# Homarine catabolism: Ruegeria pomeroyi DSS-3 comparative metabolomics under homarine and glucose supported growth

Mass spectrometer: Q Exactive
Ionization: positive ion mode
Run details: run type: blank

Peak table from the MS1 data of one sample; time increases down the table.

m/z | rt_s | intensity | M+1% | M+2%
284.2947 | 250 | 1.6e4 | - | -
408.3682 | 250 | 1.5e4 | - | -
133.0634 | 251 | 2.5e4 | - | -
151.0915 | 251 | 1.7e4 | - | -
151.1230 | 251 | 1.7e4 | - | -
237.1961 | 251 | 1.5e4 | - | -
144.1020 | 253 | 1.6e4 | - | -
228.1231 | 253 | 1.6e4 | - | -
200.1281 | 253 | 1.5e4 | - | -
240.2322 | 253 | 1.4e4 | - | -
124.1033 | 256 | 1.5e4 | - | -
275.1170 | 257 | 2.7e4 | - | -
356.8804 | 257 | 1.6e4 | - | -
187.1442 | 258 | 1.7e4 | - | -
302.1473 | 258 | 1.4e4 | - | -
140.0818 | 259 | 9.9e4 | - | -
137.0822 | 259 | 5.9e4 | - | -
84.0562 | 259 | 5.6e4 | - | -
117.0662 | 259 | 4.6e4 | - | -
154.0974 | 259 | 4.3e4 | - | -
156.0769 | 259 | 3.4e4 | - | -
167.0928 | 259 | 2.2e4 | - | -
131.0816 | 259 | 2.0e4 | - | -
100.0874 | 259 | 1.9e4 | - | -
164.0929 | 259 | 1.8e4 | - | -
142.0975 | 259 | 1.6e4 | - | -
142.0611 | 259 | 1.6e4 | - | -
234.1852 | 260 | 3.4e4 | - | -
332.1622 | 261 | 1.6e4 | - | -
133.0636 | 262 | 3.0e4 | - | -
182.0480 | 262 | 1.9e4 | - | -
278.9031 | 263 | 2.8e4 | - | -
120.0658 | 263 | 1.4e4 | - | -
152.0706 | 264 | 1.6e4 | - | -
213.1476 | 265 | 1.7e4 | - | -
350.3263 | 265 | 1.6e4 | - | -
211.1077 | 266 | 1.6e4 | - | -
147.9837 | 266 | 1.4e4 | - | -
122.0715 | 268 | 9.7e4 | - | -
136.0870 | 268 | 4.0e4 | - | -
172.2060 | 268 | 1.6e4 | - | -
85.0766 | 270 | 1.1e5 | - | -
100.0761 | 271 | 1.5e5 | - | -
405.1349 | 271 | 6.1e4 | 21 | -
182.1904 | 271 | 1.6e4 | - | -
107.9671 | 272 | 9.8e4 | - | -
371.3632 | 272 | 1.5e4 | - | -
69.0455 | 273 | 3.0e4 | - | -
394.3526 | 273 | 2.0e4 | - | -
117.1025 | 274 | 2.2e4 | - | -
170.1288 | 274 | 1.8e4 | - | -
129.1024 | 274 | 1.7e4 | - | -
81.0454 | 276 | 1.3e5 | - | -
681.4835 | 277 | 1.6e4 | - | -
180.1091 | 278 | 1.8e4 | - | -
382.1496 | 279 | 1.8e4 | - | -
148.0394 | 279 | 1.5e4 | - | -
489.0098 | 280 | 1.6e4 | - | -
97.0845 | 280 | 1.5e4 | - | -
127.0728 | 281 | 6.6e4 | - | -
362.8995 | 281 | 1.9e4 | - | -
335.0285 | 281 | 1.8e4 | - | -
107.0859 | 281 | 1.5e4 | - | -
117.1138 | 282 | 2.0e4 | - | -
168.1132 | 282 | 1.4e4 | - | -
139.0503 | 283 | 3.4e4 | - | -
404.0322 | 283 | 2.9e4 | - | -
293.8957 | 283 | 2.2e4 | - | -
202.2166 | 283 | 1.5e4 | - | -
112.0872 | 284 | 1.7e5 | - | -
110.0716 | 284 | 9.1e4 | - | -
140.0818 | 284 | 8.2e4 | - | -
89.0715 | 284 | 6.0e4 | - | -
115.0869 | 284 | 5.0e4 | - | -
137.0822 | 284 | 4.9e4 | - | -
154.0975 | 284 | 4.1e4 | - | -
128.0819 | 284 | 3.6e4 | - | -
136.0870 | 284 | 3.3e4 | - | -
126.1027 | 284 | 2.7e4 | - | -
131.0817 | 284 | 2.6e4 | - | -
156.0769 | 284 | 2.2e4 | - | -
152.0819 | 284 | 2.1e4 | - | -
143.0815 | 284 | 1.8e4 | - | -
163.0979 | 284 | 1.8e4 | - | -
150.1026 | 284 | 1.7e4 | - | -
149.0822 | 284 | 1.7e4 | - | -
340.3482 | 284 | 1.6e4 | - | -
277.9219 | 285 | 3.1e4 | - | -
208.9183 | 285 | 2.5e4 | - | -
188.1282 | 285 | 1.9e4 | - | -
183.1016 | 285 | 1.6e4 | - | -
225.1963 | 285 | 1.4e4 | - | -
181.1020 | 286 | 1.3e5 | - | -
112.0621 | 286 | 6.6e4 | - | -
192.9445 | 286 | 4.2e4 | - | -
120.0558 | 286 | 1.8e4 | - | -
319.0547 | 287 | 6.2e4 | - | -
336.3260 | 287 | 4.4e4 | - | -
148.9934 | 287 | 3.9e4 | - | -
154.0444 | 287 | 1.9e4 | - | -
107.9672 | 288 | 1.6e5 | - | -
135.1210 | 288 | 2.5e4 | - | -
89.0603 | 289 | 1.5e4 | - | -
123.9409 | 290 | 4.1e4 | - | -
170.0597 | 290 | 1.7e4 | - | -
180.0956 | 290 | 1.7e4 | - | -
60.0582 | 291 | 7.0e4 | - | -
169.1224 | 291 | 1.7e4 | - | -
191.1642 | 291 | 1.6e4 | - | -
89.1079 | 291 | 1.5e4 | - | -
85.0766 | 292 | 1.2e5 | - | -
183.0488 | 292 | 4.7e4 | - | -
119.0823 | 292 | 3.8e4 | - | -
273.0891 | 293 | 1.3e5 | - | -
182.1086 | 293 | 2.5e4 | - | -
257.1496 | 293 | 1.7e4 | - | -
135.0966 | 294 | 5.3e4 | - | -
145.1416 | 294 | 4.7e4 | - | -
133.0840 | 294 | 1.7e4 | - | -
111.0808 | 294 | 1.5e4 | - | -
165.0737 | 295 | 7.0e4 | - | -
161.0669 | 295 | 1.9e4 | - | -
330.2639 | 295 | 1.7e4 | - | -
104.1074 | 296 | 5.3e4 | - | -
275.1171 | 296 | 3.6e4 | - | -
340.2676 | 296 | 1.6e4 | - | -
240.1706 | 297 | 1.5e4 | - | -
86.0970 | 298 | 3.2e4 | - | -
274.0926 | 298 | 1.7e4 | - | -
125.0963 | 298 | 1.6e4 | - | -
227.2005 | 298 | 1.8e4 | - | -
188.0620 | 298 | 1.5e4 | - | -
85.0515 | 300 | 9.8e4 | - | -
304.2845 | 300 | 1.9e4 | - | -
170.1540 | 300 | 1.8e4 | - | -
174.1125 | 300 | 1.5e4 | - | -
218.2115 | 300 | 1.5e4 | - | -
226.2107 | 300 | 1.5e4 | - | -
188.0318 | 301 | 1.7e4 | - | -
225.0657 | 301 | 1.5e4 | - | -
336.3108 | 301 | 1.5e4 | - | -
194.1541 | 301 | 1.5e4 | - | -
129.1024 | 302 | 1.4e4 | - | -
148.0950 | 303 | 1.7e4 | - | -
136.0618 | 305 | 1.5e5 | 7 | -
69.0455 | 305 | 2.7e4 | - | -
157.0973 | 305 | 1.7e4 | - | -
141.0470 | 306 | 3.2e4 | - | -
120.1021 | 307 | 3.4e4 | - | -
95.0245 | 308 | 1.6e5 | - | -
60.0670 | 308 | 1.6e4 | - | -
214.1437 | 310 | 1.6e4 | - | -
167.1544 | 312 | 1.9e4 | - | -
332.1622 | 312 | 1.7e4 | - | -
227.1634 | 312 | 1.5e4 | - | -
105.0701 | 313 | 1.5e4 | - | -
262.1243 | 314 | 2.1e4 | - | -
80.9485 | 316 | 1.6e4 | - | -
141.0737 | 318 | 7.3e4 | - | -
67.0298 | 318 | 2.0e4 | - | -
103.9561 | 318 | 1.4e4 | - | -
150.0914 | 322 | 1.6e4 | - | -
302.3053 | 323 | 1.6e4 | - | -
302.1473 | 323 | 1.5e4 | - | -
124.1033 | 323 | 1.5e4 | - | -
137.0822 | 327 | 1.5e5 | - | -
122.0715 | 327 | 1.3e5 | - | -
124.0871 | 327 | 1.2e5 | - | -
151.0976 | 327 | 9.7e4 | - | -
126.0664 | 327 | 8.9e4 | - | -
136.0870 | 327 | 8.2e4 | - | -
154.0975 | 327 | 7.4e4 | - | -
149.0823 | 327 | 5.1e4 | - | -
109.0764 | 327 | 4.8e4 | - | -
156.0769 | 327 | 4.7e4 | - | -
167.0928 | 327 | 4.2e4 | - | -
126.1028 | 327 | 3.9e4 | - | -
153.0771 | 327 | 3.2e4 | - | -
108.0562 | 327 | 3.1e4 | - | -
150.1026 | 327 | 3.0e4 | - | -
143.0828 | 327 | 3.0e4 | - | -
168.1132 | 327 | 3.0e4 | - | -
85.0402 | 327 | 2.5e4 | - | -
134.0714 | 327 | 2.3e4 | - | -
148.0869 | 327 | 2.0e4 | - | -
204.1235 | 327 | 1.9e4 | - | -
120.0558 | 327 | 1.8e4 | - | -
102.0666 | 328 | 1.5e5 | - | -
140.0818 | 328 | 1.4e5 | - | -
89.0715 | 328 | 1.1e5 | - | -
117.0662 | 328 | 1.0e5 | - | -
85.0766 | 328 | 1.0e5 | - | -
103.0870 | 328 | 9.3e4 | - | -
128.0820 | 328 | 8.1e4 | - | -
84.0562 | 328 | 7.0e4 | - | -
115.0869 | 328 | 6.1e4 | - | -
87.0923 | 328 | 5.7e4 | - | -
99.0670 | 328 | 4.9e4 | - | -
100.0510 | 328 | 4.4e4 | - | -
152.0818 | 328 | 4.3e4 | - | -
131.0816 | 328 | 4.3e4 | - | -
142.0975 | 328 | 3.7e4 | - | -
144.0769 | 328 | 3.7e4 | - | -
127.0616 | 328 | 3.5e4 | - | -
100.0874 | 328 | 2.9e4 | - | -
142.0612 | 328 | 2.5e4 | - | -
170.1288 | 328 | 1.7e4 | - | -
132.0769 | 328 | 1.7e4 | - | -
155.0815 | 328 | 1.5e4 | - | -
160.0969 | 328 | 1.5e4 | - | -
94.0531 | 329 | 1.4e4 | - | -
162.1107 | 330 | 2.3e4 | - | -
102.0554 | 330 | 1.7e4 | - | -
72.0451 | 330 | 1.6e4 | - | -
128.1311 | 331 | 9.4e4 | - | -
233.9148 | 331 | 1.6e4 | - | -
367.0939 | 331 | 1.6e4 | - | -
405.1993 | 332 | 2.2e4 | - | -
334.3103 | 332 | 1.8e4 | - | -
148.0968 | 333 | 2.9e4 | - | -
144.9275 | 333 | 2.3e4 | - | -
182.0480 | 333 | 2.2e4 | - | -
78.9563 | 333 | 1.5e4 | - | -
204.1232 | 334 | 1.8e4 | - | -
174.1853 | 334 | 1.6e4 | - | -
123.1170 | 334 | 1.6e4 | - | -
98.0969 | 334 | 1.5e4 | - | -
161.0961 | 335 | 6.5e4 | - | -
166.0862 | 335 | 3.8e4 | - | -
133.0635 | 335 | 2.9e4 | - | -
371.3628 | 335 | 1.5e4 | - | -
224.0754 | 336 | 6.8e4 | - | -
256.2635 | 336 | 4.2e4 | - | -
218.9364 | 336 | 2.3e4 | - | -
149.0598 | 336 | 2.2e4 | - | -
350.3263 | 336 | 1.8e4 | - | -
302.1474 | 336 | 1.7e4 | - | -
172.1526 | 336 | 1.6e4 | - | -
140.1434 | 337 | 1.4e5 | - | -
69.0455 | 337 | 2.9e4 | - | -
280.1651 | 337 | 1.6e4 | - | -
408.3681 | 337 | 1.6e4 | - | -
140.9591 | 338 | 3.7e4 | - | -
383.2174 | 338 | 1.9e4 | - | -
167.1067 | 338 | 1.6e4 | - | -
392.2875 | 338 | 2.9e4 | - | -
172.0968 | 338 | 2.8e4 | - | -
400.2440 | 338 | 2.8e4 | - | -
391.9605 | 338 | 2.1e4 | - | -
186.1125 | 338 | 2.0e4 | - | -
139.0867 | 338 | 1.9e4 | - | -
272.2584 | 338 | 1.8e4 | - | -
68.0502 | 338 | 1.5e4 | - | -
140.0677 | 339 | 1.1e5 | - | -
148.0969 | 339 | 4.7e4 | - | -
316.2846 | 340 | 2.6e4 | - | -
262.1438 | 340 | 2.0e4 | - | -
278.2113 | 341 | 2.5e4 | - | -
158.1177 | 341 | 2.5e4 | - | -
99.0445 | 341 | 2.0e4 | - | -
424.3630 | 341 | 1.9e4 | - | -
140.0819 | 342 | 1.5e5 | - | -
85.0766 | 342 | 1.4e5 | - | -
117.0661 | 342 | 1.4e5 | - | -
103.0870 | 342 | 1.3e5 | - | -
137.0823 | 342 | 1.3e5 | - | -
114.0665 | 342 | 1.2e5 | - | -
126.0663 | 342 | 1.0e5 | - | -
151.0970 | 342 | 9.7e4 | - | -
154.0974 | 342 | 8.6e4 | - | -
113.0713 | 342 | 8.4e4 | - | -
145.0970 | 342 | 7.8e4 | - | -
84.0562 | 342 | 7.0e4 | - | -
130.0614 | 342 | 6.4e4 | - | -
100.0509 | 342 | 6.2e4 | - | -
87.0922 | 342 | 5.7e4 | - | -
182.1029 | 342 | 4.0e4 | - | -
176.1396 | 342 | 3.0e4 | - | -
90.0555 | 343 | 3.9e4 | - | -
278.9031 | 343 | 3.2e4 | - | -
275.1753 | 343 | 2.7e4 | - | -
127.1248 | 344 | 4.8e4 | - | -
469.9380 | 344 | 2.7e4 | - | -
475.2971 | 344 | 2.5e4 | - | -
170.0595 | 344 | 2.4e4 | - | -
79.0421 | 344 | 2.1e4 | - | -
158.1541 | 345 | 3.7e4 | - | -
680.4798 | 345 | 3.6e4 | - | -
420.3317 | 345 | 2.9e4 | - | -
537.1659 | 345 | 2.6e4 | - | -
474.8934 | 345 | 2.2e4 | - | -
122.0714 | 346 | 1.6e5 | - | -
124.0872 | 346 | 1.2e5 | - | -
339.2642 | 346 | 7.9e4 | - | -
105.0451 | 346 | 7.3e4 | - | -
445.1649 | 346 | 3.4e4 | - | -
141.5099 | 346 | 3.4e4 | - | -
155.1177 | 346 | 2.9e4 | - | -
342.2021 | 346 | 2.7e4 | - | -
493.3269 | 346 | 2.6e4 | - | -
243.2066 | 347 | 4.2e4 | - | -
84.0580 | 347 | 3.7e4 | - | -
98.9846 | 347 | 3.6e4 | - | -
61.0485 | 347 | 3.0e4 | - | -
173.1302 | 348 | 3.8e4 | - | -
139.0501 | 348 | 3.5e4 | - | -
198.1279 | 348 | 3.4e4 | - | -
306.1812 | 348 | 2.7e4 | - | -
141.5100 | 349 | 4.3e4 | - | -
105.0448 | 350 | 7.0e4 | - | -
109.1015 | 350 | 4.3e4 | - | -
277.0949 | 350 | 3.3e4 | - | -
195.1227 | 352 | 3.1e4 | - | -
138.0914 | 352 | 1.2e5 | - | -
137.1072 | 352 | 4.9e4 | - | -
244.2634 | 352 | 4.5e4 | - | -
133.0760 | 352 | 4.1e4 | - | -
90.0555 | 352 | 4.0e4 | - | -
140.6392 | 353 | 8.6e4 | - | -
274.2739 | 353 | 6.2e4 | - | -
179.1625 | 353 | 4.7e4 | - | -
226.7835 | 353 | 4.6e4 | - | -
105.0427 | 353 | 4.1e4 | - | -
88.1127 | 353 | 3.4e4 | - | -
141.5102 | 354 | 8.6e4 | - | -
139.0180 | 354 | 4.5e4 | - | -
104.0373 | 354 | 4.1e4 | - | -
290.2687 | 355 | 7.1e4 | - | -
157.1702 | 355 | 5.8e4 | - | -
86.0970 | 355 | 3.6e4 | - | -
152.0472 | 356 | 5.1e4 | - | -
93.0452 | 356 | 4.4e4 | - | -
119.0686 | 357 | 4.8e4 | - | -
384.3582 | 358 | 5.1e4 | - | -
400.8874 | 358 | 4.7e4 | - | -
67.0424 | 358 | 4.2e4 | - | -
536.1653 | 359 | 7.7e4 | - | -
123.8916 | 359 | 4.4e4 | - | -
132.1020 | 360 | 6.7e4 | - | -
193.1337 | 360 | 4.2e4 | - | -
60.0582 | 361 | 1.0e5 | - | -
98.0878 | 361 | 9.9e4 | - | -
228.0689 | 361 | 4.9e4 | - | -
96.0766 | 362 | 7.5e4 | - | -
113.0712 | 363 | 6.1e4 | - | -
226.7803 | 363 | 5.7e4 | - | -
96.0449 | 364 | 9.6e4 | - | -
171.0845 | 364 | 7.3e4 | - | -
313.1755 | 364 | 5.7e4 | - | -
93.0408 | 365 | 8.5e4 | - | -
212.1434 | 365 | 6.3e4 | - | -
284.1967 | 365 | 9.9e4 | - | -
315.3006 | 365 | 5.7e4 | - | -
343.2954 | 366 | 7.8e4 | - | -
105.0449 | 366 | 7.7e4 | - | -
78.0345 | 366 | 7.3e4 | - | -
142.0488 | 366 | 4.8e4 | - | -
79.0420 | 366 | 4.2e4 | - | -
112.1124 | 366 | 3.6e4 | - | -
119.0606 | 367 | 1.5e5 | - | -
163.0558 | 367 | 1.1e5 | - | -
220.1332 | 367 | 9.2e4 | - | -
277.0948 | 368 | 4.3e4 | - | -
492.3235 | 369 | 9.9e4 | - | -
175.1230 | 369 | 9.6e4 | - | -
75.1004 | 369 | 5.8e4 | - | -
148.1122 | 369 | 4.5e4 | - | -
400.2436 | 369 | 4.0e4 | - | -
256.2634 | 370 | 4.2e4 | - | -
95.0860 | 370 | 2.8e4 | - | -
384.3584 | 371 | 4.5e4 | - | -
157.1700 | 371 | 4.1e4 | - | -
133.0634 | 371 | 4.1e4 | - | -
161.0961 | 372 | 6.8e4 | - | -
250.9878 | 372 | 5.5e4 | - | -
306.1809 | 372 | 3.3e4 | - | -
107.0608 | 373 | 5.2e4 | - | -
216.0664 | 373 | 2.9e4 | - | -
342.2023 | 373 | 2.2e4 | - | -
241.1546 | 374 | 1.0e5 | - | -
156.1020 | 374 | 4.4e4 | - | -
109.1015 | 374 | 3.0e4 | - | -
115.0950 | 374 | 2.1e4 | - | -
116.1073 | 375 | 8.8e4 | - | -
105.0451 | 376 | 5.8e4 | - | -
256.1656 | 376 | 5.6e4 | - | -
171.1379 | 376 | 3.0e4 | - | -
391.9607 | 376 | 2.4e4 | - | -
167.1066 | 376 | 2.0e4 | - | -
202.2166 | 376 | 1.8e4 | - | -
195.0272 | 377 | 7.2e4 | - | -
190.9574 | 377 | 3.1e4 | - | -
186.1852 | 377 | 2.4e4 | - | -
247.1653 | 377 | 2.3e4 | - | -
317.1917 | 377 | 2.1e4 | - | -
278.2024 | 377 | 2.0e4 | - | -
194.1538 | 377 | 1.6e4 | - | -
262.1436 | 377 | 1.4e4 | - | -
142.1227 | 378 | 2.4e4 | - | -
340.2675 | 378 | 1.9e4 | - | -
